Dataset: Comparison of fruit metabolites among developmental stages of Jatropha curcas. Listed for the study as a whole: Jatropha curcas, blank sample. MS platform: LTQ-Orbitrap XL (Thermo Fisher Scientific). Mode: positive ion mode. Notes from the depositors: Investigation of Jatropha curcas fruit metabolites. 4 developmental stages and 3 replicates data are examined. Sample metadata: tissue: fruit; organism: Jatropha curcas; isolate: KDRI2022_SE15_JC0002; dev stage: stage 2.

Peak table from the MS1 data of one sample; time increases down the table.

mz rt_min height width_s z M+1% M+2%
624.235 7.08 4.7e5 6 - - -
492.192 7.08 3.4e5 6 - - -
276.119 7.08 3.0e5 8 - - -
447.171 7.08 2.8e5 6 - - -
217.118 7.08 2.7e5 6 - - -
356.119 7.08 2.7e5 10 - - -
285.118 7.08 2.6e5 6 - - -
145.061 7.08 2.2e5 10 - - -
645.164 7.08 2.2e5 5 - - -
505.176 7.08 1.7e5 10 - - -
344.155 7.08 1.5e5 16 - - -
513.122 7.08 1.5e5 6 - - -
124.039 7.08 1.3e5 10 - - -
212.113 7.08 1.1e5 8 - - -
464.197 7.08 1.1e5 6 - - -
683.144 7.08 1.1e5 8 - - -
164.092 7.08 9.4e4 13 - - -
173.116 7.08 9.2e4 6 - - -
233.042 7.08 8.6e4 8 - - -
299.134 7.08 7.6e4 15 - - -
173.045 7.08 7.0e4 13 - - -
149.081 7.08 6.8e4 8 - - -
232.118 7.11 7.0e5 6 - - -
348.070 7.11 6.8e5 6 1 10 -
246.145 7.11 5.8e5 5 - - -
340.124 7.11 5.5e5 8 - - -
192.050 7.11 4.8e5 5 - - -
178.107 7.11 4.7e5 8 - - -
219.098 7.11 4.5e5 6 - - -
662.214 7.11 4.3e5 10 1 30 -
725.235 7.11 4.2e5 6 1 31 -
300.129 7.11 4.1e5 6 - - -
137.065 7.11 4.1e5 5 - - -
177.039 7.11 4.0e5 6 - - -
189.051 7.11 3.7e5 5 - - -
204.123 7.11 3.7e5 10 - - -
230.114 7.11 3.5e5 6 - - -
232.129 7.11 3.5e5 6 - - -
348.140 7.11 3.3e5 10 - - -
160.061 7.11 3.3e5 5 - - -
322.150 7.11 3.1e5 5 - - -
175.080 7.11 3.0e5 6 - - -
263.124 7.11 2.6e5 6 - - -
290.135 7.11 2.6e5 10 - - -
177.051 7.11 2.5e5 5 - - -
320.145 7.11 2.5e5 5 - - -
219.086 7.11 2.4e5 5 - - -
170.056 7.11 2.2e5 5 - - -
364.135 7.11 2.2e5 6 - - -
339.092 7.11 2.2e5 6 - - -
305.087 7.11 2.1e5 6 - - -
378.151 7.11 2.0e5 5 - - -
262.140 7.11 2.0e5 6 - - -
310.150 7.11 2.0e5 6 - - -
321.058 7.11 1.9e5 6 - - -
165.076 7.11 1.9e5 8 - - -
128.071 7.11 1.9e5 11 - - -
487.166 7.11 1.8e5 6 - - -
323.097 7.11 1.8e5 8 - - -
277.103 7.11 1.7e5 6 - - -
334.125 7.11 1.7e5 8 - - -
361.053 7.11 1.5e5 5 - - -
212.103 7.11 1.5e5 5 - - -
292.150 7.11 1.4e5 11 - - -
175.060 7.11 1.4e5 6 - - -
287.076 7.11 1.4e5 6 - - -
159.113 7.11 1.4e5 8 - - -
150.077 7.11 1.2e5 10 - - -
354.140 7.11 1.2e5 8 - - -
291.130 7.11 1.2e5 6 - - -
189.076 7.11 1.2e5 5 - - -
350.156 7.11 1.2e5 5 - - -
289.151 7.11 1.2e5 6 - - -
368.155 7.11 1.1e5 6 - - -
179.055 7.11 9.3e4 6 - - -
157.050 7.11 8.9e4 8 - - -
172.097 7.11 8.7e4 11 - - -
479.139 7.11 8.5e4 6 - - -
222.097 7.11 7.9e4 43 - - -
143.082 7.11 7.9e4 13 - - -
627.177 7.11 7.5e4 8 - - -
377.048 7.11 7.5e4 8 - - -
205.071 7.11 7.4e4 10 - - -
414.097 7.11 7.1e4 6 - - -
667.229 7.11 7.1e4 13 - - -
347.156 7.11 6.7e4 8 - - -
233.113 7.13 6.6e5 6 - - -
559.168 7.13 5.5e5 6 - - -
220.118 7.13 5.3e5 6 - - -
463.167 7.13 5.3e5 6 - - -
148.060 7.13 4.9e5 8 - - -
610.184 7.13 4.6e5 6 2 39 -
146.092 7.13 4.5e5 5 - - -
173.092 7.13 4.4e5 6 - - -
629.173 7.13 4.1e5 6 2 43 -
468.128 7.13 4.1e5 6 - - -
174.112 7.13 3.8e5 6 - - -
162.076 7.13 3.3e5 13 - - -
162.112 7.13 3.2e5 11 - - -
130.098 7.13 2.6e5 5 - - -
192.123 7.13 2.6e5 6 - - -
476.126 7.13 2.6e5 6 - - -
130.050 7.13 2.3e5 20 - - -
463.136 7.13 1.9e5 6 - - -
475.136 7.13 1.8e5 5 - - -
142.086 7.13 1.8e5 6 - - -
346.124 7.13 1.7e5 8 - - -
278.572 7.13 1.6e5 8 - - -
160.094 7.13 1.5e5 5 - - -
252.637 7.13 1.2e5 8 - - -
239.113 7.13 1.1e5 6 - - -
690.704 7.13 1.0e5 8 - - -
406.146 7.13 9.5e4 13 - - -
120.066 7.13 8.9e4 50 - - -
784.272 7.13 8.6e4 6 - - -
187.624 7.13 8.2e4 6 - - -
676.205 7.13 8.0e4 5 - - -
230.102 7.13 7.9e4 20 - - -
174.118 7.13 6.6e4 13 - - -
193.071 7.16 2.8e5 26 - - -
244.129 7.16 2.3e5 9 - - -
478.141 7.16 2.1e5 11 2 34 -
188.092 7.16 1.7e5 13 - - -
135.029 7.16 1.4e5 13 - - -
386.073 7.16 1.1e5 13 - - -
419.110 7.16 9.2e4 9 - - -
206.139 7.16 9.1e4 9 - - -
342.139 7.18 4.9e5 11 1 13 -
144.104 7.18 1.5e5 10 - - -
317.145 7.18 1.2e5 6 - - -
321.962 7.18 9.7e4 13 - - -
479.198 7.18 9.1e4 11 - - -
298.150 7.18 8.7e4 8 - - -
168.066 7.21 2.2e5 13 - - -
287.196 7.21 2.0e5 6 - - -
356.155 7.21 1.6e5 10 - - -
156.077 7.21 1.3e5 10 - - -
216.123 7.21 1.2e5 89 - - -
449.188 7.21 6.5e4 6 - - -
154.002 7.24 4.9e5 29 - - -
291.020 7.24 2.0e5 54 - - -
306.997 7.24 9.8e4 55 - - -
309.039 7.24 9.5e4 62 - - -
524.143 7.26 2.0e5 13 1 26 -
172.985 7.26 1.2e5 27 - - -
307.096 7.26 1.0e5 13 - - -
333.082 7.26 9.6e4 23 - - -
221.013 7.26 9.3e4 17 - - -
231.098 7.29 2.4e5 10 - - -
250.153 7.29 8.8e4 8 - - -
250.016 7.29 6.4e4 25 - - -
248.982 7.32 3.7e5 47 1 8 -
237.018 7.32 8.1e4 33 - - -
277.032 7.32 6.7e4 26 - - -
187.108 7.35 3.8e5 16 1 10 -
189.123 7.35 3.4e5 12 - - -
256.103 7.35 1.6e5 47 - - -
262.140 7.35 1.2e5 9 - - -
383.040 7.35 9.4e4 33 - - -
429.045 7.35 8.6e4 35 - - -
172.060 7.38 1.7e5 16 - - -
139.050 7.38 8.1e4 10 - - -
1124.681 7.41 8.1e4 99 - - -
365.029 7.44 1.8e5 39 - - -
305.008 7.44 1.2e5 22 - - -
301.150 7.44 7.0e4 11 - - -
369.011 7.44 6.6e4 52 - - -
235.175 7.47 6.9e4 25 - - -
203.053 7.50 1.2e5 60 - - -
339.050 7.53 4.9e5 56 1 12 -
284.134 7.62 8.9e4 54 - - -
321.039 7.65 1.1e5 56 - - -
593.272 7.68 1.6e5 45 3 77 -
1123.678 7.68 1.1e5 104 - - -
625.275 7.68 8.8e4 112 1 49 -
1146.754 7.68 7.7e4 90 - - -
611.287 7.71 1.5e5 331 - - -
235.185 7.71 6.7e4 16 - - -
436.342 7.71 6.7e4 101 - - -
177.023 7.74 1.4e5 50 - - -
204.992 7.80 5.8e5 54 - - -
427.030 7.80 1.1e5 20 - - -
146.013 7.80 8.6e4 16 - - -
229.975 7.83 1.6e5 55 - - -
221.013 7.83 1.1e5 14 - - -
116.510 7.83 7.4e4 29 - - -
473.071 7.86 4.7e5 50 1 14 -
322.969 7.86 1.5e5 23 - - -
244.034 7.86 1.1e5 22 - - -
135.029 7.86 7.8e4 20 - - -
172.985 7.86 7.5e4 18 - - -
541.615 7.86 6.6e4 37 - - -
239.050 7.86 6.5e4 52 - - -
127.039 7.89 5.7e5 16 - - -
107.505 7.89 1.1e5 49 - - -
351.014 7.95 1.8e5 33 - - -
128.018 7.95 1.4e5 54 - - -
265.050 7.98 2.3e5 42 1 9 -
246.019 8.01 9.7e4 33 - - -
333.039 8.04 7.4e4 21 - - -
